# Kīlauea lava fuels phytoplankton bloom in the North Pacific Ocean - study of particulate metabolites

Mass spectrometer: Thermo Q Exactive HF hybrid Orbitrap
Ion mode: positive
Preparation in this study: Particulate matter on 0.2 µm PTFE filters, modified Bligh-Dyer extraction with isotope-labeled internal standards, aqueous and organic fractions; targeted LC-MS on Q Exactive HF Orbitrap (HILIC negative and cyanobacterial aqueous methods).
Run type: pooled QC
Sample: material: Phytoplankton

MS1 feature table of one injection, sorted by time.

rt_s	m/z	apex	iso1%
47	311.8171	2.6e5	-
47	391.0326	2.5e5	-
47	139.1229	2.2e5	-
47	185.1149	1.9e5	-
47	97.0401	1.8e5	-
47	108.0448	1.7e5	-
47	272.9616	1.7e5	-
48	224.8762	8.2e5	-
48	268.8721	8.0e5	-
48	398.7522	7.1e5	-
48	396.7552	5.5e5	-
48	342.7905	3.4e5	-
48	328.8278	3.0e5	-
48	442.7482	2.7e5	-
48	369.0507	2.3e5	-
48	129.0912	2.3e5	-
48	111.0808	1.9e5	-
48	284.8318	1.8e5	-
48	120.0327	1.6e5	-
48	270.8692	3.7e5	-
48	96.0449	3.0e5	-
48	115.0757	2.1e5	-
48	560.6629	1.6e5	-
48	195.0765	1.6e5	-
48	292.8636	1.6e5	-
48	191.9266	1.3e5	-
48	129.0524	6.0e5	-
48	130.0500	4.3e5	-
48	446.7425	2.1e5	-
48	454.7741	1.5e5	-
48	402.7643	1.3e5	-
49	169.0721	9.7e5	-
49	148.0968	3.0e5	-
49	351.1164	2.9e5	-
49	182.0673	2.8e5	-
49	296.8118	1.7e5	-
49	130.0976	6.8e5	-
49	166.9163	4.0e5	-
49	191.0540	3.3e5	-
49	168.1019	3.0e5	-
49	262.0496	2.6e5	-
49	215.0162	2.5e5	-
49	400.7675	1.5e5	-
49	99.0809	1.3e5	-
49	152.0455	9.9e4	-
49	102.0918	8.0e5	-
49	148.0427	4.1e5	-
49	192.1595	2.9e5	-
49	245.9356	2.7e5	-
49	284.8498	2.2e5	-
49	166.0533	1.9e5	-
49	404.8471	1.5e5	-
49	237.9196	1.3e5	-
49	126.0414	1.3e5	-
50	122.0603	4.0e5	-
50	157.1224	1.4e5	-
50	422.7692	1.1e5	-
50	163.0187	9.7e4	-
50	251.9400	9.4e5	-
50	228.9240	8.0e5	14
50	306.8519	3.6e5	-
50	267.9176	2.7e5	-
50	316.9777	2.4e5	-
50	352.8448	2.4e5	-
50	364.8107	2.4e5	-
50	226.8910	2.2e5	-
50	177.1315	1.7e5	-
50	210.9134	1.5e5	-
50	297.9330	1.5e5	-
50	315.9436	1.2e5	-
50	144.6052	1.1e5	-
50	332.7794	1.0e5	-
51	323.0912	1.5e5	-
51	257.8887	9.0e4	-
51	180.0730	6.7e5	-
51	99.0558	3.8e5	-
51	207.0686	3.7e5	-
51	167.0928	2.4e5	-
51	313.9106	1.9e5	-
51	420.8323	1.2e5	-
51	213.9829	1.0e5	-
51	229.9581	4.9e5	-
51	244.9016	1.7e5	-
51	245.1497	1.4e5	-
51	175.1190	1.2e5	-
51	183.9652	9.9e4	-
52	146.0924	4.4e5	-
52	125.0963	2.8e5	-
52	290.0611	2.4e5	-
52	97.0653	2.0e5	-
52	223.0635	1.9e5	-
52	109.1016	1.9e5	-
52	196.0969	1.1e5	-
52	293.9615	7.8e4	-
52	205.0894	4.3e5	-
52	177.0580	2.5e5	-
52	228.0978	1.9e5	-
52	250.0799	1.8e5	-
52	215.0887	1.5e5	-
52	222.9197	1.0e5	-
52	118.9916	8.1e4	-
52	307.0833	8.8e5	-
52	190.1438	7.9e5	-
52	212.0741	7.0e5	10
52	284.8699	4.0e5	-
52	125.0790	3.5e5	-
52	141.0910	2.4e5	-
52	113.0600	2.3e5	-
52	330.8629	1.4e5	-
52	97.0844	1.4e5	-
52	197.9920	1.3e5	-
52	216.0943	1.0e5	-
53	172.1332	7.1e5	-
53	228.1343	4.4e5	-
53	102.9707	4.3e5	-
53	405.1795	3.9e5	-
53	394.1885	3.6e5	-
53	262.8880	3.4e5	-
53	105.0037	2.3e5	-
53	99.0445	2.0e5	-
53	120.9811	1.8e5	-
53	97.0765	6.2e5	-
53	182.1176	6.2e5	-
53	469.2097	4.4e5	-
53	458.2180	3.8e5	-
53	202.1074	3.6e5	-
53	173.1001	3.4e5	-
53	260.1970	3.1e5	-
53	348.0705	2.9e5	-
53	347.1451	2.9e5	-
53	130.0864	1.7e5	-
53	125.0599	1.7e5	-
53	480.2007	1.6e5	-
53	183.1542	1.4e5	-
53	180.0880	1.4e5	-
53	219.1339	1.2e5	-
53	269.1609	1.2e5	-
53	238.0674	1.1e5	-
53	97.0289	8.0e4	-
53	204.0787	9.4e5	-
53	101.1078	5.7e5	-
53	158.1540	5.5e5	-
53	259.1290	5.5e5	-
53	184.1333	5.0e5	-
53	533.2392	3.6e5	-
53	168.5650	3.5e5	-
53	522.2476	3.3e5	-
53	101.0602	2.6e5	-
53	345.0460	2.2e5	-
53	196.1445	1.9e5	-
53	373.0985	1.8e5	-
53	258.1450	1.4e5	-
53	210.1238	1.4e5	-
53	110.0604	1.1e5	-
53	179.9812	8.3e4	-
53	90.9482	7.3e4	-
54	194.1289	9.3e5	-
54	351.1165	5.9e5	-
54	242.1500	5.7e5	-
54	183.0766	2.8e5	-
54	229.1548	2.7e5	-
54	218.1387	2.5e5	-
54	180.1362	2.2e5	-
54	126.0664	1.9e5	-
54	213.1235	1.6e5	-
54	259.1654	1.4e5	-
54	241.0294	1.1e5	-
54	119.0359	9.9e4	-
54	232.0605	8.1e5	-
54	202.1802	7.8e5	-
54	221.0842	7.6e5	-
54	209.0446	6.8e5	-
54	250.6002	6.6e5	-
54	244.0137	4.6e5	-
54	270.1813	2.8e5	-
54	116.0529	2.8e5	-
54	137.0589	2.8e5	-
54	500.1934	2.6e5	-
54	330.9361	2.4e5	-
54	286.9723	2.4e5	-
54	306.0044	2.4e5	-
54	179.0165	2.3e5	-
54	224.9816	2.1e5	-
54	214.0647	2.1e5	-
54	260.9457	1.7e5	-
54	248.9606	1.7e5	-
54	159.0652	1.6e5	-
54	304.9222	1.5e5	-
54	232.9802	1.3e5	-
54	284.9248	1.0e5	-
54	222.0316	1.0e5	-
54	197.0271	8.7e4	-
54	186.0550	9.4e5	-
54	191.0339	5.9e5	-
54	246.9635	5.7e5	-
54	308.9542	4.6e5	-
54	162.9978	3.8e5	-
54	184.9798	3.6e5	-
54	243.0592	2.9e5	-
54	198.0075	2.4e5	-
54	246.0108	2.3e5	-
54	233.1496	2.1e5	-
54	220.0431	2.0e5	-
54	254.0425	1.9e5	-
54	231.0265	1.8e5	-
54	222.1126	1.7e5	-
54	228.9934	1.7e5	-
54	259.9912	1.6e5	-
54	205.0194	1.6e5	-
54	282.9276	1.6e5	-
54	185.0486	1.5e5	-
54	229.0791	1.5e5	-
54	220.9976	1.4e5	-
54	304.9704	1.4e5	-
54	354.9471	1.4e5	-
54	262.9429	1.3e5	-
54	230.1387	1.3e5	-
54	188.0525	1.3e5	-
54	187.0088	1.2e5	-
54	327.9863	1.2e5	-
54	239.0337	1.1e5	-
54	180.0698	1.1e5	-
54	208.0648	1.1e5	-
54	131.0386	1.1e5	-
54	376.9293	1.0e5	-
54	133.5413	1.0e5	-
55	196.0207	8.6e5	-
55	190.0126	6.3e5	-
55	153.0407	5.8e5	-
55	325.0882	4.4e5	-
55	135.0302	3.2e5	-
55	200.0404	2.5e5	-
55	223.0564	2.3e5	-
55	186.0986	2.3e5	-
55	197.1146	2.2e5	-
55	253.1104	1.6e5	-
55	228.0353	1.5e5	-
55	175.0358	1.4e5	-
55	246.1449	1.3e5	-
55	185.1537	1.2e5	-
55	293.9880	1.1e5	-
55	304.9289	9.9e4	-
55	168.1231	6.0e5	-
55	196.1544	5.6e5	-
55	212.1394	4.5e5	-
55	184.0969	3.8e5	-
55	260.1606	3.0e5	-
55	195.1129	2.3e5	-
55	127.0755	2.3e5	-
55	110.0352	2.2e5	-
55	270.9582	2.1e5	-
55	278.0371	2.0e5	-
55	212.9996	1.9e5	-
55	220.0316	1.8e5	-
55	236.0092	1.4e5	-
55	406.1401	1.2e5	-
55	260.1130	1.0e5	-
55	352.1604	9.7e4	-
55	94.5464	4.8e5	-
55	241.1547	2.0e5	-
55	250.1108	1.8e5	-
55	187.0578	1.8e5	-
55	294.0146	1.5e5	-
55	113.0349	1.3e5	-
55	181.0717	1.3e5	-
55	157.0472	1.3e5	-
55	111.0444	1.2e5	-
55	130.0235	7.3e4	-
56	288.2030	2.8e5	-
56	208.1003	2.2e5	-
56	172.1696	1.7e5	-
56	190.0710	1.5e5	-
56	307.1265	1.5e5	-
56	157.0859	1.4e5	-
56	140.0682	1.1e5	-
56	315.9435	8.4e4	-
56	308.7626	8.1e4	-
56	128.0708	7.7e4	-
56	346.8884	7.3e4	-
56	118.9915	6.3e4	-
56	248.9525	6.2e4	-
56	212.0530	2.5e5	-
56	95.0860	2.3e5	-
56	223.0966	1.7e5	-
56	183.9652	9.5e4	-
56	290.8665	8.6e4	-
56	209.1536	8.0e4	-
56	158.9640	7.3e4	-
56	210.9134	7.1e4	-
56	110.0604	6.5e4	-
56	233.0996	5.0e5	-
56	94.5461	5.0e5	-
56	198.1489	1.4e5	-
56	107.0859	1.3e5	-
56	330.8629	9.4e4	-
56	162.0023	8.1e4	-
56	167.0897	7.2e4	-
56	229.9378	5.8e4	-
57	202.9972	8.1e5	12
57	416.1778	5.8e5	19
57	139.0754	2.4e5	-
57	438.1599	1.8e5	-
57	450.1389	1.4e5	-
57	237.9196	9.7e4	-
57	338.9596	8.6e4	-
57	240.1091	8.3e4	-
57	309.9391	7.7e4	-
57	253.9378	7.4e4	-
57	249.9456	6.8e4	-
57	229.9248	6.0e4	-
57	221.1397	2.5e5	-
57	414.1621	2.1e5	-
57	238.0935	1.4e5	-
57	436.1443	1.2e5	-
57	328.8279	6.3e4	-
57	219.9293	9.1e4	-
57	252.9406	6.7e4	-
57	154.0134	6.6e4	-
57	142.0098	6.6e4	-
57	394.8184	6.5e4	-
57	147.9897	6.3e4	-
57	191.9267	6.3e4	-
58	233.1245	1.4e5	-
58	204.9950	1.1e5	-
58	200.8770	8.2e4	-
58	172.0968	8.0e4	-
58	303.9019	7.2e4	-
58	184.8995	6.5e4	-
58	208.8587	5.3e4	-
58	317.1345	4.3e5	-
58	247.1289	2.2e5	-
58	235.9068	1.3e5	-
58	148.0726	1.0e5	-
58	214.9426	9.9e4	-
58	299.1602	9.7e4	-
58	180.5744	8.3e4	-
58	160.0213	6.6e4	-
58	262.9131	5.6e4	-
58	198.0623	4.3e5	-
58	197.1223	2.4e5	-
58	332.9551	1.4e5	-
58	301.1395	1.3e5	-
58	326.8306	8.6e4	-
58	155.9926	7.6e4	-
58	195.1008	6.0e4	-
58	293.9615	5.8e4	-
59	120.0238	6.5e5	-
59	123.0440	5.7e5	-
59	119.0494	3.4e5	-
59	147.0441	2.7e5	-
59	91.0548	2.5e5	-
59	166.0725	2.1e5	-
59	202.0336	2.0e5	-
59	226.0451	1.7e5	-
59	193.9737	1.1e5	-
59	250.0560	8.6e4	-
59	266.0336	7.6e4	-
59	279.1593	7.0e4	-
59	135.0805	5.3e4	-
59	331.1864	1.4e5	-
59	160.9822	9.7e4	-
59	272.9616	9.7e4	-
59	126.0414	9.1e4	-
59	121.0650	8.8e4	-
59	98.0605	8.0e4	-
59	102.0554	7.2e4	-
59	310.8624	6.5e4	-
59	286.9419	5.8e4	-
59	107.0495	5.5e4	-
59	262.9160	5.2e4	-
59	185.1649	4.8e5	-
59	203.1391	2.5e5	-
59	379.1478	1.9e5	-
59	229.1547	8.8e4	-
59	163.0754	7.7e4	-
59	143.0680	4.3e5	-
59	261.1446	1.2e5	-
59	152.9831	9.4e4	-
59	154.9802	6.8e4	-
59	336.1654	6.8e4	-
59	108.0812	6.4e4	-
59	102.5328	6.2e4	-
59	160.0216	5.9e4	-
60	329.1708	1.6e5	-
60	226.9515	1.0e5	-
60	217.1547	1.4e5	-
60	194.1394	9.6e4	-
60	239.9666	7.8e4	-
60	216.9397	7.0e4	-
60	213.9693	5.3e4	-
60	196.1333	5.0e4	-
60	218.9747	4.3e5	-
60	221.0078	3.1e5	-
60	110.5220	1.8e5	-
60	257.9772	7.6e4	-
60	215.1391	7.1e4	-
60	237.9400	4.9e4	-
61	93.0452	1.6e5	-
61	133.9681	1.3e5	-
61	199.1693	1.1e5	-
